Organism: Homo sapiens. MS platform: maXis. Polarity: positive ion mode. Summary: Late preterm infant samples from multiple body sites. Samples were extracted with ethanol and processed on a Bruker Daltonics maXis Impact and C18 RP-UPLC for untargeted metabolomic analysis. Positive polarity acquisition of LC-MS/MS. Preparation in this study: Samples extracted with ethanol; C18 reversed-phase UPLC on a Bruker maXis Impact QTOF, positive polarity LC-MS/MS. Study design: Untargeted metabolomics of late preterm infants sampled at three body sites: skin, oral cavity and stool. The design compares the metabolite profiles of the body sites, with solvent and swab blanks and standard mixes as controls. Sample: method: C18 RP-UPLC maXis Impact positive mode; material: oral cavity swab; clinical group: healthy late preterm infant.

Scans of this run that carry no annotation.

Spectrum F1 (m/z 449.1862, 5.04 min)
strong (>30%): 449.1855
medium (5-30%): 447.2822 149.0630 447.2440 133.0684 333.0989 247.0878
weak (<5%): 334.1014 215.0292 446.2987 229.0772 369.1979 387.2115 105.0349 197.0192 247.1395 388.2083

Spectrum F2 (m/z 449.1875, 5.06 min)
strong (>30%): 449.1855
medium (5-30%): 333.0988 334.1049
weak (<5%): 149.0632 233.0854 447.2525 215.0271 105.0356 241.1485 387.2136 155.1136 157.1038

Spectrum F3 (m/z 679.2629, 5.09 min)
strong (>30%): 365.1426 337.1106
medium (5-30%): 366.1462 338.1135 351.2207
weak (<5%): 353.2345 387.2148 385.1956

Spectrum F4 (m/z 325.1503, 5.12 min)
strong (>30%): 267.1063 213.0947
medium (5-30%): 235.0799 268.1093 255.1068 325.1480 211.0784 214.0997 198.0712 249.0958 223.0826 105.0357 195.0840
weak (<5%): 215.0260 207.0845 181.0665

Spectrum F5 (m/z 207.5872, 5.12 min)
strong (>30%): 152.0337
medium (5-30%): 161.0395 185.0573 143.0281 194.0748 165.0730 176.0538 105.0366
weak (<5%): 134.0236 152.0625 138.0378

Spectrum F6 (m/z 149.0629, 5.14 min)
strong (>30%): 105.0373 95.0517
medium (5-30%): 77.0405 149.0636 106.0413

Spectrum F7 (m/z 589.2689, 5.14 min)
strong (>30%): 211.0793 295.1389
medium (5-30%): 212.0824 296.1418
weak (<5%): 237.0965

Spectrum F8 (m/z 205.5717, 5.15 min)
strong (>30%): 152.0336 161.0401
medium (5-30%): 194.0741 143.0263 185.0581 105.0359 134.0260 121.0310 173.0403 165.0731 153.0725 151.0190 183.0845 161.0172

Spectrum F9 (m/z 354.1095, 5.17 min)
strong (>30%): 354.1079 105.0365 211.0802 215.0283 267.1209 229.0813 179.0058 197.0152 149.0629 163.0746 107.0877

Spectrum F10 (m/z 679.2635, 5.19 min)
strong (>30%): 365.1429 337.1106
medium (5-30%): 366.1461 338.1137 387.2130

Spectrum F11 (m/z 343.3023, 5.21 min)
strong (>30%): 240.2369 105.0359 163.0784
medium (5-30%): 241.2393 183.1777
weak (<5%): 106.0404

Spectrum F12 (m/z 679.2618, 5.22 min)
strong (>30%): 365.1427 337.1111
medium (5-30%): 366.1460 338.1137

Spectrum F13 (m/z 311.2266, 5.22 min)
strong (>30%): 149.0627 105.0358
medium (5-30%): 309.2615 107.0511 195.1864 237.1041 91.0573 135.0839 133.1023 211.0793 275.2076 121.1009 137.0633
weak (<5%): 97.0648 93.0740 123.0838 131.0877

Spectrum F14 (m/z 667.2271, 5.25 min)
strong (>30%): 337.1108 353.1061
medium (5-30%): 338.1136 354.1079 609.2609 335.2252
weak (<5%): 227.1474 549.2390

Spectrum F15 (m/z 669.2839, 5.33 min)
strong (>30%): 669.2858 609.2623 549.2407
medium (5-30%): 227.1467 337.1108 489.2163 169.1040 429.1968 353.1064 610.2696 550.2446 369.1766 490.2219 228.1519 611.2609 353.2325 287.1683 371.2129 365.1431
weak (<5%): 309.1524 551.2452 353.2025 338.1143 351.2140 97.0687 109.0669 187.1068 163.0758

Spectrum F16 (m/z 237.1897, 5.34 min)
strong (>30%): 105.0358
medium (5-30%): 163.0791 95.0511 151.1138 77.0412 197.0143 133.1040 109.0669
weak (<5%): 179.0076

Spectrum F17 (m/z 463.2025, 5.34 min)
strong (>30%): 463.2022
medium (5-30%): 347.1167
weak (<5%): 461.2993 461.2606 233.0825 149.0648 348.1210 285.0693 349.1175 347.0758 191.1122 213.0965 215.0235 319.1408 133.1060 93.0714 125.0629

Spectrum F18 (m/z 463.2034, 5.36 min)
strong (>30%): 463.2022
medium (5-30%): 347.1183 233.0817
weak (<5%): 348.1208 461.2987 105.0381 149.0631 285.0657 461.2229 197.0168 147.1182 271.1218

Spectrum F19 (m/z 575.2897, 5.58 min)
strong (>30%): 337.1129 261.1145 365.1425
medium (5-30%): 338.1159 335.2259 573.3707 262.1198 366.1458 575.2875 107.0524 123.0454 223.0823
weak (<5%): 277.1239 249.0922 233.0801 385.1940

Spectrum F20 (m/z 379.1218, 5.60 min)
strong (>30%): 379.1233
medium (5-30%): 105.0405 149.0614 215.0283 215.1292 377.2346 285.0728

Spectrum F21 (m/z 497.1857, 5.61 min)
strong (>30%): 497.1877
medium (5-30%): 261.1122 133.0874 351.1958 381.1021 149.0623 495.3065 233.0830
weak (<5%): 168.1425 463.3740 133.0670 262.1125 369.2009 283.1819 135.0865 285.0662 195.1332

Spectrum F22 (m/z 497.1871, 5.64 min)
strong (>30%): 497.1883
medium (5-30%): 233.0829 381.1023
weak (<5%): 261.1148 89.0622 194.1223 382.1085 283.1814 157.0876 107.0464 133.0906 337.1061 153.0927 105.0365 179.1826 463.3750 149.0595 371.2185 353.2100 303.0283 168.1414 387.2052 247.0863

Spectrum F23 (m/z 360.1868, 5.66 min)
strong (>30%): 163.0792 105.0356
medium (5-30%): 121.0321 164.0830 106.0397 179.0720

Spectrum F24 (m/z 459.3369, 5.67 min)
strong (>30%): 459.3364
medium (5-30%): 457.3231 149.0620
weak (<5%): 215.0266 147.1205 105.0326 123.1214 133.1040 154.1653 197.0173 249.1136 163.0768 107.0865 261.1101 93.0714 251.1323 371.2156

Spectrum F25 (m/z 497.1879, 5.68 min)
strong (>30%): 497.1876 233.0834
medium (5-30%): 381.1019 382.1051
weak (<5%): 234.0865 133.0879 261.1141 149.0632 305.1000 215.0253

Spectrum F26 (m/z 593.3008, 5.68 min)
strong (>30%): 591.4192 575.2905 576.2928 223.0791
medium (5-30%): 398.1955 237.0968 225.0941 399.1668 557.2761 224.0853 211.0804 401.1850 400.1701 591.2860 558.2775 133.0654 577.2974 397.1856 107.0506 414.1887 337.1109 249.0986 279.1961 239.0740 371.2162 187.1166 388.1722 235.0797

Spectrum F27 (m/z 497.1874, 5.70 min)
strong (>30%): 497.1881 233.0828
medium (5-30%): 381.1017 277.0742 382.1053 129.0556
weak (<5%): 234.0865 261.1110 133.0886 149.0639 89.0612 375.1471

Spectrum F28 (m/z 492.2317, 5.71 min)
strong (>30%): 149.0630
medium (5-30%): 163.0778 233.0821 381.1028 105.0364 277.0741 149.0260 150.0652 489.3268 129.0522 106.0403 369.2022 247.0906
weak (<5%): 489.2908 490.3290 193.0923 334.1083

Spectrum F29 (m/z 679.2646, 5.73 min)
strong (>30%): 365.1432 337.1109
medium (5-30%): 366.1468 338.1140 335.2262
weak (<5%): 367.1553

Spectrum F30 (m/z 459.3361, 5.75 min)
strong (>30%): 459.3393
medium (5-30%): 457.3188 149.0652 147.1220
weak (<5%): 105.0365 123.1182 227.1783 435.1898 109.1009 434.0889

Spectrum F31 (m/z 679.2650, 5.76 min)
strong (>30%): 365.1430 337.1109
medium (5-30%): 366.1473 338.1158

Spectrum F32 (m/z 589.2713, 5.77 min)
strong (>30%): 589.2711 337.1130 571.2550 587.2360 177.1157 587.3899 371.2299 351.1905 133.0895 227.1336 149.0605 107.0507 369.2036 573.2728 575.3002 89.0627 503.2243 225.0938 551.4308 572.2559 249.0972 261.1157 329.1140
medium (5-30%): 335.1732 211.0832 237.1018 171.1076 251.1073

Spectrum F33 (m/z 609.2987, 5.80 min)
strong (>30%): 573.2737 295.1385 574.2764 575.2858 279.1458
medium (5-30%): 591.2850 555.2621 557.2821 277.1258 589.2718 251.1107 149.0626 489.2120 123.0455 133.0678 211.0801 592.2903 556.2617 237.0968 223.0791 296.1418 383.1710 593.3036 515.2312 249.0935 571.2591 131.0504 262.1413

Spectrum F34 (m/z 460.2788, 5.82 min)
strong (>30%): 119.0886 135.0831 457.3218
medium (5-30%): 458.3281 107.0885 120.0900 91.0553 369.1957 129.0582 415.2169 161.0680 136.0874 149.0646 371.2169 117.0709 137.0656 197.0156 351.1907 427.2124 133.1040 215.0690 133.0697 109.1048

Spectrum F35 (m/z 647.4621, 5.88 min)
strong (>30%): 335.2262 337.1115
medium (5-30%): 336.2292 337.2404 338.1152

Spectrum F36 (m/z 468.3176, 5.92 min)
strong (>30%): 184.0773
medium (5-30%): 104.1095 468.3176 86.0986 125.0020 185.0810 285.2486
weak (<5%): 450.3060

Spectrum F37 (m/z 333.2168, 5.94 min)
strong (>30%): 149.0627
medium (5-30%): 105.0356 150.0665 247.0901

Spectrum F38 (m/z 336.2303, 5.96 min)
strong (>30%): 149.0622 105.0373 336.2288 215.0268 229.0872 151.0727 197.0168 106.0381
medium (5-30%): 150.0681 294.2478

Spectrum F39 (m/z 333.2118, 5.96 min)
strong (>30%): 149.0625
medium (5-30%): 105.0355 150.0664
weak (<5%): 247.0908

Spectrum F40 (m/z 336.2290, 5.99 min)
strong (>30%): 149.0632 105.0358 215.0264 197.0156 150.0660
medium (5-30%): 285.0714 179.0052 267.0588 151.0679 106.0388 247.0909 160.9934 216.0306 286.0755 95.0523
weak (<5%): 233.0365 259.1762 231.0940 248.0937

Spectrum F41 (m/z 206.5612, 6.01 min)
strong (>30%): 105.0367 197.0179 179.0058
medium (5-30%): 95.0513 150.9880 160.9957 77.0408 168.9989 180.0123
weak (<5%): 106.0422 202.0179 198.0192

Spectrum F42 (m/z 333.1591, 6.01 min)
strong (>30%): 149.0627 105.0357
medium (5-30%): 150.0661 215.0268

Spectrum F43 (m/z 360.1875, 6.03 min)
strong (>30%): 149.0629 105.0355
medium (5-30%): 163.0793 150.0650 106.0399

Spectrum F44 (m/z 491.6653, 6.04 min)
strong (>30%): 334.1028 149.0627 105.0357
medium (5-30%): 475.1154 371.0872 335.1056 215.0269 389.0980 285.0703 476.1185 197.0162 150.0660 267.0594
weak (<5%): 179.0052

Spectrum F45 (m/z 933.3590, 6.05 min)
strong (>30%): 619.2361 620.2395
medium (5-30%): 637.2469 621.2374 469.0567

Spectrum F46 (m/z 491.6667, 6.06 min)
strong (>30%): 334.1040 149.0630 105.0359 475.1168
medium (5-30%): 371.0880 215.0276 335.1065 285.0710 389.0987 197.0163 476.1198 267.0601 150.0665 179.0059
weak (<5%): 106.0392

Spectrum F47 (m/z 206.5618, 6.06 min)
strong (>30%): 105.0374 197.0167 179.0049
medium (5-30%): 150.9878 95.0517 77.0411 160.9950 168.9971 199.0513 106.0363
weak (<5%): 117.0047

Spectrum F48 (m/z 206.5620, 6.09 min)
strong (>30%): 105.0372 197.0152 179.0050
medium (5-30%): 150.9871 95.0509 160.9947 77.0399 168.9966 106.0415
weak (<5%): 105.0737 148.9877

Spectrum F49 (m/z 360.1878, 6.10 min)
strong (>30%): 149.0632 105.0358
medium (5-30%): 163.0793 150.0664 106.0384

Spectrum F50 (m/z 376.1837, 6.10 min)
strong (>30%): 149.0632
medium (5-30%): 105.0353 150.0665

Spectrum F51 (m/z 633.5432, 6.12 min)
strong (>30%): 149.0629 281.2536
medium (5-30%): 299.2647 263.2425 245.2312 337.1111 150.0665 97.1032 279.2381 253.2574 282.2580 179.1475 155.1469
weak (<5%): 141.1295 300.2693 151.1154 264.2458 111.1208 193.1625 109.1043
